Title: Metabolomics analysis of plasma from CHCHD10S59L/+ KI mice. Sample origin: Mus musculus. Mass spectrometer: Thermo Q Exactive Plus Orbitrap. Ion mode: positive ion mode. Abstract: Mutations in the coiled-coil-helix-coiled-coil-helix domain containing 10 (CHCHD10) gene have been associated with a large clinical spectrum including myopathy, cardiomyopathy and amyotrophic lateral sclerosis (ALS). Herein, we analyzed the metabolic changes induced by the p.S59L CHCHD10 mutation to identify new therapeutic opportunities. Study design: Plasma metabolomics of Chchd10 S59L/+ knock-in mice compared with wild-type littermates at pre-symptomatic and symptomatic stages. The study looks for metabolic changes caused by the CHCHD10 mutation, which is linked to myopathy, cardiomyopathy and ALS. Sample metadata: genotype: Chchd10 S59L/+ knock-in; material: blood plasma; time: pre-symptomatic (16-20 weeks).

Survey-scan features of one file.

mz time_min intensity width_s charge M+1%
287.125 9.18 4.2e5 6 - -
285.109 9.18 3.4e5 5 - -
295.130 9.19 1.8e6 4 1 13
594.451 9.19 3.6e5 4 1 37
339.141 9.20 7.8e5 7 - -
290.161 9.21 2.6e6 4 1 14
144.102 9.22 1.1e6 1 - -
184.986 9.22 1.0e6 6 - -
247.141 9.22 9.3e5 4 1 10
351.141 9.22 5.0e5 7 - -
180.087 9.22 4.1e5 6 - -
181.989 9.22 3.6e5 3 - -
606.451 9.22 1.0e6 4 1 34
148.133 9.22 1.0e6 5 1 7
72.082 9.22 2.2e6 6 1 5
550.388 9.22 1.7e6 5 1 28
511.176 9.22 8.8e5 9 1 28
84.082 9.22 4.1e5 6 - -
636.389 9.22 3.4e5 8 - -
305.135 9.24 1.9e6 7 - -
343.144 9.24 9.8e5 2 - -
323.146 9.24 7.5e5 7 - -
187.108 9.24 6.3e5 5 - -
301.140 9.24 4.9e5 3 - -
130.050 9.24 3.9e5 5 - -
335.146 9.24 7.4e5 7 1 14
347.146 9.24 4.0e5 8 - -
88.076 9.26 1.7e6 88 - -
538.388 9.26 1.3e6 4 1 29
86.061 9.26 7.2e5 25 - -
301.152 9.26 5.5e5 5 1 14
98.097 9.27 3.9e5 4 - -
580.435 9.28 2.5e6 4 1 33
104.071 9.29 8.1e5 5 - -
204.044 9.29 1.0e6 4 1 7
570.358 9.29 3.9e5 2 1 36
175.072 9.30 1.6e6 4 1 7
624.426 9.30 5.4e5 4 - -
269.114 9.30 5.1e5 6 1 14
102.056 9.31 2.4e6 6 1 4
259.166 9.31 5.4e5 6 1 17
344.230 9.32 1.3e6 4 1 16
434.303 9.32 1.0e6 5 1 27
548.373 9.33 9.0e5 4 - -
70.066 9.33 6.3e5 6 - -
311.125 9.34 1.0e6 4 1 16
241.130 9.34 4.3e5 4 - -
76.040 9.34 6.4e5 2 - -
506.362 9.34 6.1e5 3 - -
245.150 9.35 3.8e5 7 - -
98.985 9.35 1.6e6 2 - -
74.097 9.35 9.3e5 4 - -
151.116 9.35 5.4e5 41 - -
562.329 9.36 7.1e5 3 - -
125.000 9.36 6.2e5 7 - -
168.066 9.36 1.5e6 6 1 11
282.119 9.36 3.8e5 13 - -
632.394 9.36 3.7e5 4 1 52
173.021 9.37 7.6e5 5 - -
608.394 9.38 1.1e6 3 1 33
170.118 9.38 1.1e6 2 - -
173.092 9.38 1.0e6 2 - -
219.098 9.38 9.7e5 2 - -
223.989 9.38 8.7e5 2 - -
330.203 9.38 8.4e5 3 1 22
335.146 9.38 8.2e5 2 - -
321.130 9.38 7.3e5 2 - -
111.056 9.38 6.8e5 2 - -
231.098 9.38 6.8e5 2 - -
153.066 9.38 6.1e5 2 - -
141.066 9.38 5.1e5 3 - -
159.077 9.38 4.3e5 6 - -
301.140 9.38 3.8e5 2 - -
347.146 9.38 3.8e5 2 - -
203.103 9.38 2.0e6 6 1 11
189.087 9.38 1.8e6 2 1 7
305.135 9.38 1.6e6 2 1 13
98.985 9.38 1.5e6 5 - -
171.077 9.38 1.2e6 2 - -
339.141 9.38 9.1e5 2 1 13
618.378 9.38 8.2e5 5 1 39
323.146 9.38 7.8e5 2 1 15
666.400 9.38 6.3e5 6 1 38
351.141 9.38 5.7e5 2 1 13
233.114 9.38 5.4e5 2 - -
217.119 9.38 4.4e5 4 - -
201.087 9.38 4.3e5 2 - -
245.114 9.38 4.2e5 2 - -
180.087 9.38 3.5e5 2 - -
467.189 9.38 3.4e5 2 - -
76.040 9.38 2.1e6 5 - -
566.419 9.38 7.6e5 4 - -
249.109 9.38 7.5e5 3 - -
652.384 9.39 1.4e6 5 - -
398.139 9.39 8.1e5 4 1 19
72.082 9.39 6.2e5 16 - -
162.113 9.41 7.8e5 4 - -
152.071 9.42 1.1e6 4 1 10
302.172 9.42 3.6e5 4 1 20
542.325 9.42 1.7e6 4 1 29
